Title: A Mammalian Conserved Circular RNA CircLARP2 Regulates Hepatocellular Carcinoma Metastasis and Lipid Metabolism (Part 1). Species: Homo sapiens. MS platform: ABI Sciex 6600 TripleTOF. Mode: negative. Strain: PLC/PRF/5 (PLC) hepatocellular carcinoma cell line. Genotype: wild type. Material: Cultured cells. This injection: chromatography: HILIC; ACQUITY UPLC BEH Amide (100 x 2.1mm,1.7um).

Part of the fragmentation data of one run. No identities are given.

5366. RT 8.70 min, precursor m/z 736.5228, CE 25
303.234 / 100.0
253.218 / 44.3
241.218 / 18.3
227.202 / 18.1
676.494 / 9.4
450.264 / 7.4
259.244 / 6.8
140.011 / 4.1
196.038 / 3.1
432.253 / 1.7

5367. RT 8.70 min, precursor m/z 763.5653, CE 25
703.531 / 100.0
253.218 / 50.0
241.218 / 34.6
168.043 / 32.9
254.221 / 31.3
267.234 / 31.1
227.202 / 23.9
268.237 / 22.0
242.221 / 18.0
228.205 / 14.3

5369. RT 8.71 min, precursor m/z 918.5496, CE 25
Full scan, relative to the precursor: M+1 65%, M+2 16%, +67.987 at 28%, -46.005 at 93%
112.985 / 100.0
860.547 / 7.6
876.489 / 6.1
351.278 / 4.9
417.919 / 4.7
518.764 / 4.5
723.310 / 4.5
515.885 / 4.3
75.024 / 4.1

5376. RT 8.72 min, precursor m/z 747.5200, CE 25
281.250 / 100.0
255.234 / 99.3
687.547 / 43.9
747.520 / 33.1
168.043 / 9.9
152.996 / 4.8
78.958 / 3.9
282.252 / 1.2
509.291 / 1.0
587.557 / 1.0

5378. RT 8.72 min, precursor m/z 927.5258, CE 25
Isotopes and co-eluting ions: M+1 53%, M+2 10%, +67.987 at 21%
859.537 / 100.0
241.012 / 18.6
305.251 / 10.0
279.234 / 9.7
255.234 / 9.4
281.250 / 9.0
152.996 / 6.0
553.286 / 4.9
391.229 / 4.6
223.002 / 4.5

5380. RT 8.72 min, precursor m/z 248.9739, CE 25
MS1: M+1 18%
248.974 / 100.0
112.985 / 15.7
191.031 / 0.6
219.804 / 0.5

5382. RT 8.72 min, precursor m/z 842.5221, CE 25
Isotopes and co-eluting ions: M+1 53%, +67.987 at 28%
112.985 / 100.0
152.996 / 6.2
303.235 / 5.7
632.519 / 5.0
105.979 / 4.8
486.558 / 4.3
749.996 / 3.8

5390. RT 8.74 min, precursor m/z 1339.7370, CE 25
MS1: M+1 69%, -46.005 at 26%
301.950 / 100.0
96.769 / 64.9
95.102 / 61.8
87.623 / 58.9

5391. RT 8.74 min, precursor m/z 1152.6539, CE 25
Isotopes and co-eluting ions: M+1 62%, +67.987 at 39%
95.546 / 100.0
274.991 / 93.1
594.819 / 90.0
104.834 / 81.4
454.867 / 79.8
92.553 / 72.0

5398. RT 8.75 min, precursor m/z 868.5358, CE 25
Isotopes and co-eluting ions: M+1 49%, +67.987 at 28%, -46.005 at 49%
112.985 / 100.0
735.489 / 3.1
295.264 / 3.0
251.839 / 2.8
198.036 / 2.7
89.023 / 2.7
91.095 / 2.5

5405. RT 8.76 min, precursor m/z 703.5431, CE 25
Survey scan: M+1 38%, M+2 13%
703.540 / 100.0
168.043 / 75.8
253.218 / 41.8
254.221 / 30.1
78.958 / 23.0
241.218 / 20.8
267.234 / 15.7
242.221 / 13.4
268.237 / 11.6
227.202 / 9.6

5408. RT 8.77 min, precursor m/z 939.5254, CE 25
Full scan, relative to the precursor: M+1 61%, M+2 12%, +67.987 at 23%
871.537 / 100.0
241.013 / 28.0
303.233 / 27.4
269.249 / 25.7
405.245 / 15.5
872.788 / 7.2
567.297 / 7.0
152.996 / 6.9
872.991 / 5.2
322.963 / 5.1

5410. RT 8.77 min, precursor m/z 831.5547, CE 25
112.985 / 100.0
703.536 / 5.8
113.988 / 1.8
281.249 / 1.6
278.341 / 1.3
302.102 / 1.3
208.853 / 1.1
245.984 / 1.0

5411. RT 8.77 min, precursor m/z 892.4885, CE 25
174.956 / 100.0
112.985 / 57.0
146.961 / 27.9
301.897 / 8.7
78.906 / 6.0
749.871 / 5.8
570.942 / 5.4
173.829 / 5.0

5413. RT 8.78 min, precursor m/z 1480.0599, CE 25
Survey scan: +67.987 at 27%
702.512 / 100.0
253.217 / 89.1
267.235 / 33.3
241.219 / 28.8
227.201 / 15.6
217.890 / 12.8
504.835 / 11.0
586.597 / 10.6
213.946 / 10.4
1143.358 / 10.4

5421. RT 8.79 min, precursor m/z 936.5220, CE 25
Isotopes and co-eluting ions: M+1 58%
112.985 / 100.0
281.251 / 11.6
180.973 / 11.3
356.266 / 8.4
179.190 / 7.4
291.168 / 7.1
334.756 / 7.0
204.861 / 6.7

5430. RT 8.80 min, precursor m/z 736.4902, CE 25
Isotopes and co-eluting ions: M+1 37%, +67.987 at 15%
303.234 / 100.0
253.218 / 52.0
227.202 / 23.7
241.218 / 20.2
676.501 / 14.1
736.496 / 12.2
450.265 / 10.0
259.243 / 7.5
255.234 / 7.3
281.250 / 5.5

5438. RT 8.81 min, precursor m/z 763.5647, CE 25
703.536 / 100.0
253.218 / 42.6
168.043 / 39.3
254.222 / 25.8
241.218 / 20.0
267.234 / 12.5
242.221 / 11.3
78.958 / 9.5
268.238 / 8.3
227.202 / 6.9

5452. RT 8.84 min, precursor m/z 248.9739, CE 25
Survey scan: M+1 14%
248.974 / 100.0
112.985 / 14.8
180.911 / 1.1
183.201 / 0.7

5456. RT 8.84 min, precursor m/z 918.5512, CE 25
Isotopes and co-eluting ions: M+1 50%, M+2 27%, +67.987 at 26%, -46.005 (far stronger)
112.985 / 100.0
174.956 / 40.0
301.898 / 16.6
146.961 / 11.4
80.949 / 10.3
76.111 / 9.7
316.185 / 9.3
555.016 / 8.4

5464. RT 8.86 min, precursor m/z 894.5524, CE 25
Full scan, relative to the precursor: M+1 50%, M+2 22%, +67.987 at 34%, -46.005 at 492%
112.985 / 100.0
371.257 / 6.7
174.957 / 5.9
300.003 / 5.7
220.221 / 5.7
300.088 / 5.7

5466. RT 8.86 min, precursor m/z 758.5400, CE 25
253.218 / 100.0
671.470 / 78.4
152.996 / 77.7
281.249 / 67.3
255.234 / 67.1
391.226 / 48.8
251.202 / 43.8
698.518 / 40.7
279.233 / 40.1
417.243 / 39.3

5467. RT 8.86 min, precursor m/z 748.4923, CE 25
255.234 / 100.0
281.249 / 84.3
256.237 / 66.8
282.253 / 64.7
327.234 / 33.0
241.218 / 29.3
253.218 / 25.0
227.202 / 22.9
152.995 / 19.1
283.242 / 12.7

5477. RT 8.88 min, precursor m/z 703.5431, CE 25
703.536 / 100.0
253.218 / 90.3
168.043 / 69.5
254.222 / 62.3
241.218 / 44.6
242.221 / 28.3
239.202 / 23.1
78.958 / 19.4
240.206 / 16.0
255.234 / 13.9

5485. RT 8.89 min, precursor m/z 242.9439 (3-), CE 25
174.956 / 100.0
146.961 / 13.9
301.953 / 2.9
379.131 / 1.6
300.011 / 1.5
231.828 / 1.4
150.001 / 1.3
77.872 / 1.3
79.633 / 1.2
114.094 / 1.2

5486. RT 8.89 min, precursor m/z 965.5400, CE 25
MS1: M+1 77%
897.559 / 100.0
303.234 / 25.5
241.011 / 24.6
295.267 / 16.9
787.392 / 13.6
941.543 / 13.5
604.740 / 12.0
204.948 / 11.4
481.857 / 11.2

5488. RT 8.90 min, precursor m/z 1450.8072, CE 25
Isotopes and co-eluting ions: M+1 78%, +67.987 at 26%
156.699 / 100.0
310.999 / 94.7
86.856 / 90.8

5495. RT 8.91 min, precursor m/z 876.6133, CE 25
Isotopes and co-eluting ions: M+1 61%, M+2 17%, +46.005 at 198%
876.609 / 100.0
161.045 / 56.9
179.056 / 56.0
101.024 / 51.5
89.024 / 48.0
534.492 / 45.9
113.024 / 36.4
696.545 / 32.0
552.501 / 24.8
143.035 / 23.3

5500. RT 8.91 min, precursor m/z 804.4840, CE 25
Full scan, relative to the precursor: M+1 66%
301.218 / 100.0
255.234 / 56.0
736.493 / 45.1
281.249 / 21.5
452.280 / 13.7
744.550 / 13.3
257.228 / 10.7
303.234 / 7.4
389.246 / 5.7
454.702 / 5.5

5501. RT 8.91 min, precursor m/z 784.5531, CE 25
255.234 / 100.0
697.484 / 95.4
152.996 / 81.2
391.227 / 53.6
281.250 / 52.3
305.251 / 36.7
279.233 / 36.6
78.958 / 36.1
303.234 / 29.1
417.244 / 26.7

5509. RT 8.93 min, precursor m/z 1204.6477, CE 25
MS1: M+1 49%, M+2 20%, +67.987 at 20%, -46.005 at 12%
112.985 / 100.0
1022.665 / 46.2
179.057 / 24.6
161.046 / 24.4
221.066 / 16.2
89.023 / 14.0
180.973 / 11.4
830.050 / 11.3
174.791 / 11.2
747.014 / 10.9

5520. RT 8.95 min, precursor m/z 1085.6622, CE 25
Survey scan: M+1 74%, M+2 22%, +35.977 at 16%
790.184 / 100.0
191.014 / 95.0
176.426 / 89.6
277.653 / 87.3
94.997 / 85.7
101.632 / 82.1

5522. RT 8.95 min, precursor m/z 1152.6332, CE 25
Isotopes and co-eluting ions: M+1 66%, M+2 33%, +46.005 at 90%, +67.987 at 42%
1060.612 / 100.0
1022.670 / 52.1
161.045 / 24.3
736.510 / 21.1
126.904 / 18.9
1092.733 / 17.6
277.946 / 16.3
172.190 / 14.5

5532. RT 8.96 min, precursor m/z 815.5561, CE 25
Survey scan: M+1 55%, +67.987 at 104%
112.985 / 100.0
281.250 / 12.8
255.235 / 10.4
747.520 / 9.2
687.543 / 6.2
301.954 / 4.9
337.283 / 4.3
236.145 / 4.1

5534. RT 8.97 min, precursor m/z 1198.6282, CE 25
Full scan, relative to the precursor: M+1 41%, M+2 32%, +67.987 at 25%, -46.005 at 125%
1060.608 / 100.0
421.062 / 35.4
217.892 / 33.6
679.635 / 31.0
370.374 / 29.0
388.855 / 27.0

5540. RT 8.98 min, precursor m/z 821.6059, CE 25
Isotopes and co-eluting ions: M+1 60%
255.234 / 100.0
761.582 / 51.9
327.234 / 17.2
328.239 / 12.2
284.246 / 5.9
255.203 / 5.3
450.301 / 5.1
592.953 / 4.4
451.301 / 3.8
283.242 / 3.7

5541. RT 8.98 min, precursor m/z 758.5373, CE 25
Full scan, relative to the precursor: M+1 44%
253.218 / 100.0
698.514 / 46.9
671.472 / 41.0
152.995 / 37.0
279.234 / 36.6
281.250 / 33.6
255.235 / 32.8
249.188 / 29.0
391.227 / 17.4
78.958 / 15.9

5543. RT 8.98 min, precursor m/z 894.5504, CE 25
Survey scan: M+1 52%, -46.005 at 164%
112.985 / 100.0
75.043 / 8.9
201.935 / 8.2
206.142 / 8.2
534.084 / 8.0
302.874 / 7.6

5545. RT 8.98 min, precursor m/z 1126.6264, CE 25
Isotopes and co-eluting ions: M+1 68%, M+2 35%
102.956 / 100.0
693.312 / 33.3
217.904 / 31.5
792.518 / 30.3
407.728 / 26.7
238.120 / 25.6
232.149 / 24.9

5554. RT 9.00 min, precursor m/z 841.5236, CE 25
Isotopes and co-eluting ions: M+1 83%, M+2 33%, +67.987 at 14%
281.249 / 100.0
773.536 / 37.4
152.996 / 6.2
417.242 / 4.3
255.233 / 2.8
620.716 / 2.5
491.284 / 2.4
569.424 / 2.1

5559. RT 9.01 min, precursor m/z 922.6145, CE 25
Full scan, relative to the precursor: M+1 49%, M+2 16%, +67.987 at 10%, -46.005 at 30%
876.608 / 100.0
161.045 / 34.5
179.056 / 33.9
101.024 / 28.0
534.487 / 17.5
143.034 / 17.4
696.552 / 16.7
89.023 / 15.9
113.023 / 13.0
742.092 / 13.0

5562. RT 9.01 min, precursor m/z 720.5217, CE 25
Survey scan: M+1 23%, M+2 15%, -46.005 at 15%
227.202 / 100.0
255.233 / 53.0
660.504 / 38.3
301.951 / 13.6
213.187 / 12.9
677.975 / 10.2
436.334 / 7.6

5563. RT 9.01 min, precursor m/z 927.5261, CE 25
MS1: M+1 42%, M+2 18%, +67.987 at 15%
859.536 / 100.0
241.013 / 21.8
305.251 / 21.8
255.234 / 19.9
553.282 / 9.5
152.996 / 6.8
223.001 / 5.9
391.227 / 5.9
81.932 / 4.5
221.084 / 4.4

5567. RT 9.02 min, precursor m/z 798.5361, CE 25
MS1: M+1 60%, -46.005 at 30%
112.985 / 100.0
281.249 / 16.9
798.536 / 10.4
434.095 / 10.1
217.893 / 9.0
485.670 / 8.6
304.011 / 8.3
333.919 / 8.3
239.954 / 8.3
316.741 / 7.3

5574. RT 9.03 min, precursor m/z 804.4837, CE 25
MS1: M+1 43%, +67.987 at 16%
301.218 / 100.0
255.234 / 55.9
736.493 / 43.1
329.249 / 27.3
281.248 / 22.9
267.234 / 18.9
257.229 / 14.1
112.985 / 10.8
301.946 / 10.3
744.553 / 9.1

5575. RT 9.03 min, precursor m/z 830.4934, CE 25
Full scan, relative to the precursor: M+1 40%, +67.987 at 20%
301.218 / 100.0
281.249 / 55.6
762.512 / 38.9
112.985 / 28.0
257.229 / 19.1
303.235 / 11.2
478.296 / 11.0
301.947 / 8.2
279.233 / 6.4
140.012 / 4.2

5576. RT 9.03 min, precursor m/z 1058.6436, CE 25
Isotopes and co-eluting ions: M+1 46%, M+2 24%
1022.667 / 100.0
89.024 / 80.4
143.034 / 75.3
161.045 / 74.9
1058.651 / 67.3
179.056 / 66.7
101.023 / 59.8
698.562 / 47.9
221.066 / 41.6
572.274 / 37.2

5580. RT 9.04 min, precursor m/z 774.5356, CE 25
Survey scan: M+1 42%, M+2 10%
251.202 / 100.0
281.250 / 70.0
282.253 / 55.0
255.234 / 32.3
714.511 / 29.2
774.540 / 27.7
253.218 / 7.1
152.995 / 6.3
480.311 / 6.1
327.236 / 3.4

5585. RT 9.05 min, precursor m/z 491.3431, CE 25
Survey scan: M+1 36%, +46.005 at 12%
433.265 / 100.0
240.742 / 2.9
213.118 / 2.6
405.896 / 2.6

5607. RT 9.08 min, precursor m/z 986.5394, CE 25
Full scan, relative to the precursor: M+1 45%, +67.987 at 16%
112.985 / 100.0
180.973 / 10.1
654.826 / 4.8
384.351 / 4.4
851.506 / 4.4
189.083 / 4.3
86.049 / 3.8
165.170 / 3.7

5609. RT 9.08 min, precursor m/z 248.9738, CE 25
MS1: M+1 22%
248.974 / 100.0
112.985 / 2.4
132.046 / 0.6

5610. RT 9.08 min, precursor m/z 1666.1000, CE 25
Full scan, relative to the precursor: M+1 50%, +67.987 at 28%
860.540 / 100.0
859.538 / 96.2
241.012 / 38.2
305.250 / 24.8
255.234 / 21.9
553.283 / 9.3
909.567 / 9.2
152.995 / 9.2
208.408 / 8.9
297.043 / 7.9

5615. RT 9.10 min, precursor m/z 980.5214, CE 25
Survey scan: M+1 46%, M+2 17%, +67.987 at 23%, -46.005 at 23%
174.956 / 100.0
146.961 / 33.3
304.987 / 4.4
441.056 / 3.6
696.689 / 3.6
91.060 / 3.5

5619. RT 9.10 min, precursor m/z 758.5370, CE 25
253.218 / 100.0
698.518 / 56.1
671.470 / 43.6
255.232 / 40.2
251.204 / 39.0
281.251 / 38.1
152.996 / 29.2
249.188 / 24.6
279.237 / 23.8
78.958 / 23.3

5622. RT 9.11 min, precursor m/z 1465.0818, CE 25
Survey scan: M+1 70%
301.218 / 100.0
762.510 / 97.4
281.250 / 64.6
687.549 / 28.2
257.230 / 22.1
478.299 / 13.7
303.235 / 11.4
247.110 / 8.4
117.031 / 8.2
597.478 / 7.7

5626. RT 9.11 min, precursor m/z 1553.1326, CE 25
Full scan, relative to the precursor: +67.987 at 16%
687.548 / 100.0
168.043 / 8.5
790.542 / 7.0
327.234 / 5.6
255.234 / 4.0
78.958 / 3.9
688.556 / 2.9
283.244 / 1.9
747.560 / 1.4

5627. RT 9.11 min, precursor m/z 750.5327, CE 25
690.558 / 100.0
227.202 / 18.5
255.234 / 18.3
168.043 / 15.0
689.554 / 13.2
688.550 / 10.1
78.958 / 6.4
169.046 / 4.0
303.232 / 3.9
170.047 / 3.7

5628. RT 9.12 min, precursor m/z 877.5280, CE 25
281.250 / 100.0
174.956 / 73.3
282.253 / 57.8
817.562 / 41.9
327.234 / 32.7
328.238 / 25.0
146.961 / 18.5
283.244 / 14.1
284.247 / 11.1
168.043 / 4.7

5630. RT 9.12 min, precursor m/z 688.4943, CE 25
168.043 / 100.0
78.958 / 37.3
169.046 / 11.4
122.985 / 4.7

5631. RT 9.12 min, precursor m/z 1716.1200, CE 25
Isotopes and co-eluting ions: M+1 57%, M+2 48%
910.554 / 100.0
909.558 / 73.1
241.012 / 30.3
1202.583 / 25.3
375.671 / 25.0
327.238 / 21.5
708.881 / 19.8
160.348 / 19.2
724.521 / 18.7
101.999 / 17.5

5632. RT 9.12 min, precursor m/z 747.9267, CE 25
687.548 / 100.0
168.043 / 24.8
688.552 / 21.7
78.958 / 8.1

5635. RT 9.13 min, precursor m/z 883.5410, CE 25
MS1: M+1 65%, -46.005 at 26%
112.985 / 100.0
599.323 / 24.1
883.545 / 13.9
180.973 / 10.2
283.264 / 7.5
207.789 / 6.7
876.906 / 6.6
241.010 / 6.4
809.650 / 6.4
339.828 / 5.8

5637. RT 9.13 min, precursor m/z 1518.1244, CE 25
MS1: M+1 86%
112.985 / 100.0
687.549 / 37.0
688.555 / 7.2
78.958 / 2.3
168.043 / 2.0
511.081 / 1.6
279.234 / 1.5
277.220 / 1.5
267.032 / 1.4
79.579 / 1.3

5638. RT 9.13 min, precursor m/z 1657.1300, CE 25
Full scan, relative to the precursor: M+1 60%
327.234 / 100.0
791.545 / 85.9
790.545 / 84.3
255.234 / 76.2
283.242 / 34.6
328.239 / 29.9
480.311 / 17.6
886.558 / 14.7
256.237 / 11.1
885.552 / 9.5

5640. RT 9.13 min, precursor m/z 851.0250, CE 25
327.234 / 100.0
255.234 / 84.3
283.244 / 43.2
790.543 / 33.6
791.547 / 29.8
328.238 / 24.5
480.312 / 18.4
256.238 / 12.7
229.197 / 9.3
168.043 / 8.4

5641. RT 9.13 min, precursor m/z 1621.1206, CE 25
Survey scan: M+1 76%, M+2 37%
112.985 / 100.0
687.546 / 34.7
1589.865 / 4.7
126.020 / 4.1
224.272 / 3.9
86.629 / 3.9
395.023 / 3.8
389.340 / 3.8
86.306 / 3.7
79.601 / 3.6

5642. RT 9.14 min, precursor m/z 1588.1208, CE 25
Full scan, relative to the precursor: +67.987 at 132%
885.554 / 100.0
305.250 / 22.6
281.249 / 20.4
241.012 / 18.2
417.241 / 10.0
579.297 / 8.1
112.985 / 6.2
78.958 / 4.4
152.995 / 4.3
223.001 / 3.9

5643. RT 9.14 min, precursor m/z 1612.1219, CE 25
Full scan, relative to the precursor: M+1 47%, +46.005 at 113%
909.554 / 100.0
283.266 / 18.4
301.900 / 16.4
241.012 / 14.9
327.235 / 9.1
419.264 / 8.7
581.312 / 8.4
78.958 / 7.9
910.573 / 7.9
205.452 / 6.8

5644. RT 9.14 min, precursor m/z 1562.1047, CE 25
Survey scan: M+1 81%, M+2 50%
859.539 / 100.0
305.251 / 11.2
277.218 / 11.1
283.264 / 11.0
241.013 / 10.7
301.979 / 8.4
1192.267 / 7.7
581.310 / 7.2
255.234 / 7.1
384.105 / 6.5

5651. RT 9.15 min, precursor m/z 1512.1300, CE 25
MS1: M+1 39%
687.547 / 100.0
688.551 / 87.6
168.043 / 14.0
301.220 / 9.3
748.537 / 9.1
749.533 / 8.4
78.959 / 6.6
419.293 / 5.1
273.446 / 5.1
820.084 / 5.0

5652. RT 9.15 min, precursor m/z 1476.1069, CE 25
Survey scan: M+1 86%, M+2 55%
281.249 / 100.0
773.535 / 69.5
301.947 / 11.7
152.995 / 8.6
974.359 / 6.1
1328.790 / 5.9
159.809 / 5.8
247.182 / 5.7
389.729 / 5.2

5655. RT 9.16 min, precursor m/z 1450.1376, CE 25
687.548 / 100.0
168.043 / 7.5
78.958 / 3.4
688.556 / 2.8
747.570 / 2.0

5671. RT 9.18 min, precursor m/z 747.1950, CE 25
687.548 / 100.0
168.043 / 16.7
78.958 / 4.1

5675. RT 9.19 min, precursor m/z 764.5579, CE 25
302.221 / 100.0
301.218 / 81.3
303.229 / 74.3
281.249 / 61.1
345.245 / 56.7
282.254 / 54.6
436.284 / 33.9
687.551 / 28.8
257.228 / 19.0
283.255 / 18.4

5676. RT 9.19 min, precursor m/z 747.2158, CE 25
687.547 / 100.0
168.043 / 18.7
78.958 / 4.5

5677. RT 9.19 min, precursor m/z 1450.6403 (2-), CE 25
687.548 / 100.0
688.552 / 37.6
747.569 / 5.0
168.043 / 3.6
748.575 / 2.7
78.958 / 2.1

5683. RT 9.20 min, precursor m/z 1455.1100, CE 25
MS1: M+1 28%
688.551 / 100.0
687.547 / 59.5
689.554 / 58.8
168.043 / 16.0
227.203 / 9.1
255.234 / 9.1
78.958 / 7.9
690.520 / 7.2
691.511 / 5.7
692.522 / 3.6

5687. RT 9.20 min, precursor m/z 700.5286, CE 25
253.218 / 100.0
267.234 / 87.7
140.011 / 3.8
464.280 / 3.3
450.264 / 3.0
196.038 / 2.9
239.202 / 2.8
281.250 / 1.7
78.958 / 1.4
152.996 / 1.1

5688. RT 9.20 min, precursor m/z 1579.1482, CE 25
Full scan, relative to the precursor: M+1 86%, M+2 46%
687.548 / 100.0
168.043 / 9.4
816.559 / 7.7
327.236 / 5.5
281.250 / 4.7
78.958 / 4.3
688.551 / 3.4
283.245 / 1.6
747.568 / 1.3
174.956 / 1.2

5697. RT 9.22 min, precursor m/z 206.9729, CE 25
162.983 / 100.0
206.973 / 45.4
118.992 / 13.8

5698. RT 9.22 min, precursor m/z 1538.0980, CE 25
835.537 / 100.0
283.266 / 81.9
419.258 / 48.0
152.995 / 45.8
747.503 / 36.2
748.504 / 32.3
78.958 / 28.0
687.549 / 23.7
834.528 / 21.5
688.552 / 19.8

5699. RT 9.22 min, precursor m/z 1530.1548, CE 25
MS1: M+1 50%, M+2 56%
687.546 / 100.0
688.551 / 50.6
168.043 / 10.9
78.958 / 7.4
861.615 / 6.8
93.067 / 5.9
685.038 / 5.0
400.362 / 4.9
178.860 / 4.9
147.412 / 4.4

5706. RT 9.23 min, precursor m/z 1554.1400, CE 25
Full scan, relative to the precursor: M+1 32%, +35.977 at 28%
687.547 / 100.0
688.554 / 79.0
168.043 / 17.1
791.547 / 9.4
790.543 / 7.1
78.958 / 7.0
433.383 / 6.3
255.233 / 6.0
275.574 / 5.9
450.957 / 5.6

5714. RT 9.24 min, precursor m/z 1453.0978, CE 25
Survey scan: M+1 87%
687.548 / 100.0
168.043 / 8.0
688.552 / 7.4
690.511 / 6.2
227.202 / 4.9
255.234 / 4.6
689.555 / 4.4
78.958 / 3.8
747.571 / 1.7

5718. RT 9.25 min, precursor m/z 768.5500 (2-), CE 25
687.547 / 100.0
688.551 / 66.0
283.267 / 57.3
768.558 / 43.8
78.958 / 34.3
419.258 / 31.1
168.042 / 28.6
253.217 / 27.4
327.234 / 25.5
152.995 / 24.5

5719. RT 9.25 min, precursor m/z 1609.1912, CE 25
687.548 / 100.0
860.613 / 21.3
168.043 / 6.1
616.473 / 5.4
89.023 / 5.3
78.958 / 5.0
630.491 / 5.0
101.024 / 4.1
688.553 / 3.6
179.057 / 2.7

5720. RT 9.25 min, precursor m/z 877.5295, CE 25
817.561 / 100.0
327.234 / 95.7
281.250 / 94.2
328.238 / 83.3
282.253 / 58.1
283.244 / 35.7
284.247 / 30.2
174.956 / 27.0
507.330 / 14.2
506.328 / 12.8

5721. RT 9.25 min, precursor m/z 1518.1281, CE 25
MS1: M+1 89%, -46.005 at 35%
112.985 / 100.0
687.546 / 44.9
688.551 / 9.6
301.972 / 8.1
301.843 / 5.5
268.322 / 5.3
696.442 / 5.2
1514.026 / 5.1
475.660 / 5.0
1027.811 / 4.9

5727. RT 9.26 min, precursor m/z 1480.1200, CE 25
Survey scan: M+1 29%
687.548 / 100.0
688.551 / 93.7
168.043 / 10.9
281.250 / 10.7
227.202 / 9.5
78.958 / 8.2
716.529 / 7.9
717.523 / 4.7
282.252 / 4.7
1407.436 / 3.2

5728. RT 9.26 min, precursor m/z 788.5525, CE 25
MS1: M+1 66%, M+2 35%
728.527 / 100.0
253.218 / 81.3
265.218 / 73.6
279.234 / 64.8
267.233 / 58.5
281.250 / 52.0
239.202 / 37.0
303.234 / 36.1
255.234 / 31.4
241.217 / 23.8

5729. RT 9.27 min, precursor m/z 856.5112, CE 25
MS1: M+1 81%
856.514 / 100.0
283.266 / 78.0
152.995 / 70.5
546.283 / 52.5
419.258 / 44.9
769.480 / 18.8
262.010 / 12.5
327.235 / 12.1
590.250 / 12.0
205.984 / 11.0

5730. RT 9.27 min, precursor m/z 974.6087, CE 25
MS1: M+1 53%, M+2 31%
112.985 / 100.0
860.615 / 21.9
174.957 / 9.6
524.637 / 4.6
524.539 / 4.4
629.529 / 4.2
151.114 / 4.1
294.811 / 4.1
221.248 / 4.0

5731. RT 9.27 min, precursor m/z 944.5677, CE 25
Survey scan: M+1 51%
112.985 / 100.0
898.554 / 9.1
217.191 / 5.4
174.956 / 4.2
424.096 / 4.1
124.041 / 3.9

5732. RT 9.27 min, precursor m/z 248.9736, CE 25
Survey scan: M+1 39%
248.974 / 100.0
112.985 / 2.3
217.920 / 0.8

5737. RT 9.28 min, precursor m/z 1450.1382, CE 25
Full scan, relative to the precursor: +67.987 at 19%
687.548 / 100.0
168.043 / 7.0
78.958 / 4.3
688.546 / 3.2
747.573 / 1.5
112.901 / 1.3
542.351 / 1.3
273.911 / 1.2

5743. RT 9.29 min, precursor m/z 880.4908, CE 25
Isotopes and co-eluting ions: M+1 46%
174.956 / 100.0
146.961 / 29.2
407.125 / 11.8
804.846 / 10.7
237.018 / 9.0
217.890 / 8.1

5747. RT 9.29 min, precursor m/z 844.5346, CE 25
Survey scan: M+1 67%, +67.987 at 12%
112.985 / 100.0
301.898 / 2.7
684.824 / 1.6
787.235 / 1.5
200.875 / 1.5
491.154 / 1.3
524.363 / 1.3
232.776 / 1.3
141.929 / 1.2

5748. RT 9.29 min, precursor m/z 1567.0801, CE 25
835.537 / 100.0
283.266 / 70.9
861.554 / 44.1
419.259 / 43.6
152.995 / 41.9
281.250 / 31.9
747.499 / 31.1
748.502 / 29.2
78.958 / 26.5
241.013 / 19.4

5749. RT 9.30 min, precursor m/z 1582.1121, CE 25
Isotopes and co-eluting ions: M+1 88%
255.234 / 100.0
227.202 / 79.1
816.556 / 75.5
327.235 / 65.6
281.250 / 60.7
790.542 / 51.2
690.517 / 39.0
716.519 / 34.9
253.218 / 30.0
941.481 / 24.1

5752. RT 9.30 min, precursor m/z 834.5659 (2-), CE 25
283.266 / 100.0
747.500 / 93.5
419.258 / 90.1
152.995 / 42.3
437.269 / 35.1
78.958 / 20.1
327.234 / 19.1
463.227 / 11.7
301.219 / 5.7
774.541 / 3.6
